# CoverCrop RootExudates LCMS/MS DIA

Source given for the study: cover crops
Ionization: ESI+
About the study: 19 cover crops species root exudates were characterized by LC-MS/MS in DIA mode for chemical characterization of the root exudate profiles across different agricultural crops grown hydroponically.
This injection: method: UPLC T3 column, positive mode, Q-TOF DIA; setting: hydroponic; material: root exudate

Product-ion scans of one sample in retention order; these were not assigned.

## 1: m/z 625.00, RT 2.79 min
84.960: 11
112.112: 12
127.073: 9
147.044: 7
201.047: 7
261.131: 100
262.134: 10
273.095: 18
275.111: 24
279.093: 7

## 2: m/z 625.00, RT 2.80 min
84.960: 13
112.112: 9
127.073: 7
147.046: 6
201.047: 7
261.131: 100
262.134: 11
273.094: 20
275.110: 32
279.095: 10

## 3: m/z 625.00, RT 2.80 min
84.960: 10
112.112: 7
127.073: 5
201.047: 7
217.105: 6
261.131: 100
262.135: 11
273.095: 21
275.110: 38
279.093: 8

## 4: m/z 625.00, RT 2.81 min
84.960: 9
177.055: 5
201.047: 6
217.104: 6
261.131: 100
262.134: 11
273.094: 23
275.111: 44
279.093: 7
407.094: 6

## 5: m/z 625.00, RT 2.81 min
84.960: 9
112.113: 5
177.055: 5
201.046: 6
217.106: 5
261.131: 100
262.135: 11
273.094: 19
275.111: 33
279.093: 7

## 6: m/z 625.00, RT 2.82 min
84.960: 8
112.113: 4
177.055: 4
201.047: 6
261.131: 100
262.135: 11
273.095: 16
275.110: 23
279.094: 7
407.097: 4

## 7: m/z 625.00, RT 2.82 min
84.960: 9
112.113: 3
177.055: 4
201.047: 5
261.131: 100
262.135: 11
273.094: 12
275.110: 12
279.094: 6
281.149: 4

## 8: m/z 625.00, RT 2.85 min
84.960: 9
139.073: 4
147.044: 5
177.055: 9
201.047: 6
261.131: 100
262.134: 11
273.095: 12
279.094: 7
281.148: 8

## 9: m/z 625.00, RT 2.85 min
84.960: 17
139.074: 9
147.046: 10
177.055: 21
201.046: 12
261.131: 100
262.135: 11
273.095: 21
279.094: 14
281.147: 19

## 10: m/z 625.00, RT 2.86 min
84.960: 39
114.092: 23
147.044: 18
177.055: 49
201.046: 29
261.131: 100
273.095: 33
279.094: 27
281.148: 49
448.217: 18

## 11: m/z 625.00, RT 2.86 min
84.960: 71
114.093: 55
145.028: 41
177.055: 100
201.046: 43
261.132: 82
273.095: 49
279.093: 54
281.147: 94
393.248: 37

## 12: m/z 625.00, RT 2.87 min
84.960: 64
114.092: 47
147.044: 35
177.055: 100
201.047: 45
273.094: 42
279.095: 53
281.148: 89
303.142: 39
393.248: 40

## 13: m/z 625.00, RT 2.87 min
84.960: 66
114.092: 37
168.066: 47
177.055: 100
201.047: 49
273.095: 42
279.093: 47
281.147: 82
303.142: 37
393.247: 44

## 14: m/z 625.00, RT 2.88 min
84.960: 57
114.092: 33
145.028: 30
168.066: 41
177.054: 100
201.047: 38
273.095: 42
279.093: 49
281.146: 88
393.247: 46

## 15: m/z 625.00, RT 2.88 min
84.960: 53
114.093: 36
145.028: 37
168.066: 29
177.055: 87
201.047: 39
273.095: 39
279.094: 38
281.148: 100
393.248: 41

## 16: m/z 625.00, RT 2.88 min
84.960: 45
114.092: 30
145.028: 33
177.055: 82
201.046: 34
204.981: 28
273.095: 28
279.094: 34
281.147: 100
393.248: 39

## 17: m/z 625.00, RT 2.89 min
84.960: 41
114.093: 34
177.055: 70
201.047: 27
204.981: 35
273.096: 31
279.094: 28
281.147: 100
393.246: 38
499.142: 33

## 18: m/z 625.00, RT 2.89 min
84.960: 42
114.093: 32
177.055: 76
201.047: 34
204.981: 58
273.095: 35
279.093: 35
281.147: 100
393.247: 42
499.143: 59

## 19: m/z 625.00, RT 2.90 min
84.960: 45
177.055: 93
204.981: 89
273.095: 53
279.094: 41
281.148: 86
331.101: 50
393.248: 50
499.143: 100
557.185: 47

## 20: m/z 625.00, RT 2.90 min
84.960: 48
177.055: 86
201.047: 42
204.981: 100
273.095: 67
279.094: 38
281.147: 56
331.099: 45
393.247: 53
499.142: 93

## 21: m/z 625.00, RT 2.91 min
84.960: 50
177.054: 95
190.123: 47
204.981: 100
273.095: 94
279.094: 45
281.148: 47
331.099: 42
393.247: 70
499.143: 81

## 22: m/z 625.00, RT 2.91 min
84.960: 45
177.055: 94
190.123: 57
201.047: 35
204.981: 72
273.094: 100
279.093: 43
281.147: 35
393.247: 63
499.142: 47

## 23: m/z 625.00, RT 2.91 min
84.960: 48
145.028: 42
147.044: 30
177.055: 100
190.123: 60
201.048: 37
204.981: 42
273.095: 94
279.093: 41
393.247: 64

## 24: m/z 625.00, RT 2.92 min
84.960: 43
96.045: 28
145.028: 36
147.044: 27
177.055: 100
190.122: 53
201.046: 32
273.094: 78
279.094: 34
393.247: 54

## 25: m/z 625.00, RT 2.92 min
84.960: 31
96.044: 27
145.028: 40
147.045: 22
177.055: 100
190.123: 45
201.047: 28
273.095: 44
279.094: 29
393.247: 43

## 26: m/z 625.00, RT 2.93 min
84.960: 23
96.044: 19
145.028: 39
147.044: 18
177.054: 100
190.123: 30
273.095: 18
279.093: 18
323.171: 24
393.247: 29

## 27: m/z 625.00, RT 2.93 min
84.960: 20
96.045: 15
145.028: 39
147.044: 15
177.055: 100
190.123: 19
201.047: 12
305.161: 13
323.171: 26
393.247: 24

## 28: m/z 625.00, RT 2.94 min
84.960: 20
96.045: 12
145.029: 40
147.044: 20
158.097: 13
177.055: 100
190.123: 14
305.161: 14
323.172: 26
393.247: 24

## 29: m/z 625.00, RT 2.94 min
84.960: 23
145.028: 38
147.044: 29
158.096: 16
177.055: 100
201.047: 13
279.093: 13
305.161: 12
323.171: 22
393.247: 25

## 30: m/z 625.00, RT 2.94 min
84.960: 30
127.098: 16
145.029: 34
147.044: 49
158.097: 19
177.055: 100
201.047: 17
279.093: 19
323.172: 20
393.247: 34

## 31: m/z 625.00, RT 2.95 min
84.960: 42
127.097: 30
145.029: 39
147.044: 83
158.096: 19
177.054: 100
201.047: 29
279.094: 31
281.148: 17
393.246: 41

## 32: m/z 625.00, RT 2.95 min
84.960: 46
127.098: 35
145.029: 37
147.044: 100
177.054: 97
201.047: 26
279.094: 29
281.147: 24
303.143: 23
393.246: 49

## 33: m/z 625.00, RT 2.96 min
84.960: 48
127.098: 34
145.028: 36
147.044: 100
177.054: 96
201.047: 30
279.094: 37
281.148: 23
303.143: 20
393.247: 48

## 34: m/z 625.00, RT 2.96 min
84.960: 44
127.098: 28
145.028: 40
147.044: 86
177.055: 100
201.047: 24
279.094: 25
281.148: 23
303.142: 22
393.248: 43

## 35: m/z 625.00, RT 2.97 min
84.960: 28
145.028: 44
147.044: 62
177.055: 100
201.047: 18
279.093: 20
281.149: 18
303.144: 21
307.177: 19
393.247: 30

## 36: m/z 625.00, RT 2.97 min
84.960: 22
114.101: 17
145.028: 41
147.044: 49
177.055: 100
279.094: 14
281.148: 15
303.145: 17
307.178: 23
393.247: 23

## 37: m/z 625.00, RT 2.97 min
84.960: 19
114.102: 16
145.028: 37
147.044: 44
177.055: 100
279.094: 13
281.147: 17
303.144: 14
307.176: 23
393.246: 18

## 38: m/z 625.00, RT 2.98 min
84.960: 23
114.100: 24
145.028: 39
147.044: 55
177.055: 100
201.046: 14
281.147: 28
307.177: 24
388.197: 17
393.246: 20

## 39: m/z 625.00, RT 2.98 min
84.960: 33
114.100: 28
145.028: 40
147.044: 83
177.055: 100
279.094: 22
281.147: 56
307.177: 26
388.196: 25
393.247: 29

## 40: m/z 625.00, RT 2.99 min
84.960: 36
145.029: 27
147.044: 100
177.055: 65
201.047: 22
279.094: 28
281.147: 71
345.152: 21
388.196: 27
393.247: 33

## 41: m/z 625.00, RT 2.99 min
84.960: 30
114.098: 27
147.044: 100
177.055: 35
201.047: 17
277.166: 17
279.094: 17
281.147: 45
388.197: 22
393.246: 26

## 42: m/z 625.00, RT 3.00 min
84.960: 20
114.101: 18
147.044: 100
177.055: 16
201.047: 15
277.166: 18
281.147: 22
319.136: 14
388.196: 15
393.247: 22

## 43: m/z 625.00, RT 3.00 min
84.960: 14
114.101: 14
119.050: 12
147.044: 100
148.048: 8
201.047: 8
277.166: 16
319.136: 9
388.197: 8
393.246: 15

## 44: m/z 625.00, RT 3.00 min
84.960: 9
114.102: 13
119.049: 12
147.044: 100
148.047: 8
218.118: 7
260.139: 8
277.166: 19
319.136: 8
393.247: 12

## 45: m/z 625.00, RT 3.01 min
84.960: 9
114.102: 13
119.049: 11
147.044: 100
148.047: 9
217.133: 8
218.119: 8
260.140: 8
277.166: 17
393.247: 10

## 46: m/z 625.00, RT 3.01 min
84.960: 9
114.102: 13
119.049: 11
147.044: 100
217.134: 8
218.119: 8
260.140: 8
277.166: 17
319.136: 8
393.246: 11

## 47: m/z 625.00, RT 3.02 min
84.960: 10
114.103: 13
119.050: 12
147.044: 100
148.048: 9
277.166: 17
279.093: 8
305.156: 10
319.137: 14
393.247: 18

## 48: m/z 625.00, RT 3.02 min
84.960: 17
114.102: 14
119.049: 11
147.044: 100
201.047: 10
277.166: 17
279.092: 10
305.157: 20
319.136: 20
393.247: 29

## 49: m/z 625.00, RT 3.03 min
84.960: 29
112.112: 12
114.102: 15
147.044: 100
201.047: 18
277.166: 20
279.094: 21
305.157: 44
319.137: 37
393.245: 47

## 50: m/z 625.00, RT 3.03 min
84.960: 50
112.113: 20
138.055: 22
147.044: 100
201.047: 29
277.165: 19
279.095: 38
305.157: 99
319.136: 70
393.246: 89

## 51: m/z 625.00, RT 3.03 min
84.960: 38
112.113: 17
138.056: 18
147.044: 44
177.056: 13
201.046: 22
279.094: 28
305.157: 100
319.136: 58
393.246: 72

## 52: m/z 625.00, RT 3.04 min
84.960: 33
112.112: 12
138.055: 15
147.045: 18
177.055: 12
201.047: 18
279.094: 21
305.157: 100
319.136: 51
393.246: 60

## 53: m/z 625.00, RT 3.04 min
84.960: 27
112.112: 11
147.045: 11
177.055: 11
201.046: 17
279.094: 22
305.157: 100
306.162: 11
319.136: 53
393.246: 53

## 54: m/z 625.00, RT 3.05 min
84.959: 20
112.112: 9
177.055: 9
201.046: 14
261.131: 7
279.094: 14
305.157: 100
306.161: 11
319.135: 47
393.246: 43

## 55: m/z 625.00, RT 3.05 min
84.960: 18
112.112: 7
177.056: 7
201.047: 11
261.132: 5
279.094: 12
305.157: 100
306.161: 11
319.136: 43
393.247: 37

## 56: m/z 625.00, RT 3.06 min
84.960: 15
112.112: 7
177.055: 6
201.047: 8
279.094: 10
305.157: 100
306.162: 12
319.136: 38
393.246: 28
394.252: 4

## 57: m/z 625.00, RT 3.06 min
84.959: 13
112.113: 6
177.055: 7
201.047: 8
279.094: 8
305.157: 100
306.160: 12
319.136: 27
393.246: 23
451.120: 5

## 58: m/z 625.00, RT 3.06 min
84.960: 11
112.113: 5
177.055: 6
201.047: 8
279.094: 8
305.157: 100
306.161: 13
319.136: 19
393.247: 21
451.122: 8

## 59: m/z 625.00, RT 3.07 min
84.960: 10
131.049: 4
177.055: 7
201.047: 7
279.094: 8
305.157: 100
306.160: 11
319.137: 16
393.247: 17
451.122: 11

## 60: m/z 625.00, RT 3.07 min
84.960: 8
112.112: 4
177.055: 7
201.047: 6
279.093: 6
305.157: 100
306.161: 12
319.137: 12
393.246: 17
451.121: 13

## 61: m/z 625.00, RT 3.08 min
84.960: 8
131.050: 5
177.054: 6
201.047: 5
279.093: 5
305.157: 100
306.161: 12
319.136: 10
393.246: 15
451.122: 12

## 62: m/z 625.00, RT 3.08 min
84.960: 8
131.051: 5
177.054: 6
201.047: 5
279.094: 5
305.157: 100
306.161: 11
319.137: 10
393.246: 16
451.122: 8

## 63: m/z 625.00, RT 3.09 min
84.960: 7
177.055: 5
201.047: 5
279.094: 5
305.157: 100
306.161: 12
319.136: 10
393.247: 16
451.123: 4
485.164: 5

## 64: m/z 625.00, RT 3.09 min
84.960: 8
130.050: 4
177.055: 4
201.048: 5
279.095: 5
305.157: 100
306.161: 12
319.137: 11
393.247: 16
485.164: 3

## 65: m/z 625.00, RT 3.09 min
84.960: 6
100.113: 3
112.113: 3
130.050: 4
201.047: 4
279.094: 5
305.157: 100
306.161: 12
319.136: 11
393.248: 15

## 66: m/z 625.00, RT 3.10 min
84.960: 7
112.113: 4
201.048: 4
279.094: 4
305.158: 100
306.161: 13
319.137: 11
393.247: 16

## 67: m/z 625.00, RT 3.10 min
84.960: 6
112.112: 4
201.048: 4
279.093: 4
305.157: 100
306.161: 13
319.136: 10
393.246: 17

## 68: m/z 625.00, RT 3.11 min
84.960: 6
112.113: 4
138.066: 3
201.046: 3
279.093: 3
305.157: 100
306.161: 12
319.136: 10
393.247: 17

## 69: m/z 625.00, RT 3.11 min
84.960: 5
112.113: 4
138.066: 3
279.095: 3
305.158: 100
306.162: 12
319.137: 9
333.118: 3
393.248: 18
394.252: 3

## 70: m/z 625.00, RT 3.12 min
84.960: 5
112.113: 4
138.067: 3
201.047: 4
279.094: 4
305.157: 100
306.161: 12
319.137: 10
393.247: 18
394.250: 3

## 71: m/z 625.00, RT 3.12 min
84.960: 5
112.112: 3
201.047: 3
261.130: 3
279.094: 3
305.157: 100
306.161: 12
319.137: 13
393.247: 20
394.249: 3

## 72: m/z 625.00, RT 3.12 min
84.960: 5
112.113: 3
130.159: 3
201.047: 3
261.131: 4
305.157: 100
306.161: 12
319.137: 18
393.247: 21
394.250: 3

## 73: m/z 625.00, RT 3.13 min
84.960: 5
130.159: 4
261.132: 5
279.094: 3
305.158: 100
306.161: 13
319.137: 21
393.247: 23
394.250: 4

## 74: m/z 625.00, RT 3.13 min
84.960: 4
130.159: 3
261.131: 5
279.094: 3
305.157: 100
306.161: 12
319.137: 18
393.247: 22
394.249: 4

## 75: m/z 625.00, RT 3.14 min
84.960: 3
305.157: 100
306.161: 13
319.136: 10
393.247: 22
394.250: 4

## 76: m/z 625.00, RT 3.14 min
305.157: 100
305.334: 3
306.161: 12
319.136: 5
393.247: 22
394.250: 4

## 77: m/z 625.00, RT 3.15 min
305.157: 100
305.334: 4
306.161: 13
393.247: 23
394.249: 4

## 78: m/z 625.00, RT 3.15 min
305.157: 100
305.334: 4
306.161: 13
393.247: 23
394.249: 4

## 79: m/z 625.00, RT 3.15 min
138.066: 4
305.157: 100
305.334: 3
306.161: 12
393.247: 27
394.250: 5

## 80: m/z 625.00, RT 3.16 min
84.960: 5
112.112: 4
138.066: 5
279.094: 3
305.157: 100
306.161: 12
393.247: 44
394.250: 8

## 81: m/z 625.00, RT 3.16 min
84.960: 9
112.112: 8
138.067: 8
177.055: 6
201.046: 5
279.094: 6
305.157: 100
306.162: 13
393.247: 100
394.250: 19

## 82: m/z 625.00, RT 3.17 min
84.960: 7
112.112: 7
177.055: 6
201.047: 4
227.176: 3
279.094: 5
305.157: 36
306.161: 4
393.247: 100
394.250: 19

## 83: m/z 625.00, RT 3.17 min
84.960: 6
112.112: 6
114.093: 3
177.055: 5
201.046: 4
227.176: 3
279.093: 4
305.157: 12
393.246: 100
394.250: 19

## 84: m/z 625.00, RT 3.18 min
84.960: 15
112.112: 13
114.091: 5
147.045: 6
177.056: 15
201.047: 8
274.117: 7
279.094: 9
393.247: 100
394.249: 18

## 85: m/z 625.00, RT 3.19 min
84.960: 24
112.113: 24
145.029: 9
147.044: 10
177.055: 27
201.047: 16
274.117: 14
279.094: 18
393.247: 100
394.251: 18

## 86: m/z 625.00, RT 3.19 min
84.960: 42
112.112: 52
145.028: 19
147.045: 17
177.054: 58
201.047: 23
274.116: 27
279.093: 26
393.247: 100
394.251: 16

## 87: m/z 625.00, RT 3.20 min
84.960: 68
112.112: 96
145.029: 32
177.055: 100
201.047: 37
274.117: 47
279.094: 55
307.177: 28
393.246: 96
607.168: 30

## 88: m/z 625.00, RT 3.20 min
84.960: 50
112.112: 100
145.029: 28
177.055: 74
201.046: 31
274.117: 36
275.146: 23
279.093: 33
393.246: 49
607.167: 22

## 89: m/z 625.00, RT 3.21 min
84.960: 41
112.112: 100
145.028: 20
177.055: 67
201.047: 26
274.116: 31
275.146: 20
279.093: 28
380.216: 21
393.247: 34

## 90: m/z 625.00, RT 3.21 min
84.960: 43
112.112: 100
145.029: 25
177.055: 73
201.046: 27
274.115: 28
279.094: 32
307.176: 19
393.246: 34
425.143: 19

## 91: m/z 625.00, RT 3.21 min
84.960: 45
112.112: 94
145.029: 33
177.055: 100
201.046: 30
274.117: 30
279.093: 32
380.217: 26
392.216: 24
393.246: 34

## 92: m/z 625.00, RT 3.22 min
84.960: 41
112.112: 52
145.028: 36
177.055: 100
201.047: 24
274.116: 24
279.093: 26
307.176: 25
380.216: 33
393.246: 31

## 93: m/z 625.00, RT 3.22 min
84.960: 23
112.112: 22
145.028: 35
177.055: 100
201.047: 14
274.116: 17
279.094: 14
307.176: 29
380.216: 26
393.246: 20

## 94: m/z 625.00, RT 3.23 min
84.960: 12
112.113: 9
114.100: 12
145.028: 35
177.054: 100
178.058: 10
274.116: 12
307.176: 27
380.215: 15
393.246: 12

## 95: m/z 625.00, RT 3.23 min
84.960: 9
114.101: 11
145.028: 34
177.055: 100
178.058: 10
274.117: 11
307.176: 30
380.215: 9
392.215: 9
393.245: 9

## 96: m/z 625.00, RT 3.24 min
84.960: 9
114.100: 13
145.028: 35
177.055: 100
178.058: 9
274.116: 15
290.150: 8
307.176: 30
392.215: 10
393.244: 10

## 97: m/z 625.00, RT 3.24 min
84.960: 10
114.099: 13
145.028: 34
177.055: 100
178.058: 10
274.116: 18
290.150: 7
307.177: 29
392.216: 11
393.246: 11

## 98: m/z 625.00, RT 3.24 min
84.960: 13
114.101: 12
145.028: 33
177.054: 100
178.059: 10
274.116: 22
307.177: 31
389.178: 10
392.216: 14
393.245: 17

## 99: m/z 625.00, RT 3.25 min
84.960: 23
145.028: 31
177.054: 100
190.123: 15
274.116: 22
307.176: 29
380.215: 18
389.177: 18
392.215: 16
393.246: 28

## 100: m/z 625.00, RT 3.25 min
84.960: 38
145.028: 33
177.055: 100
190.123: 24
279.095: 28
307.176: 31
380.215: 48
389.178: 38
392.216: 34
393.245: 64
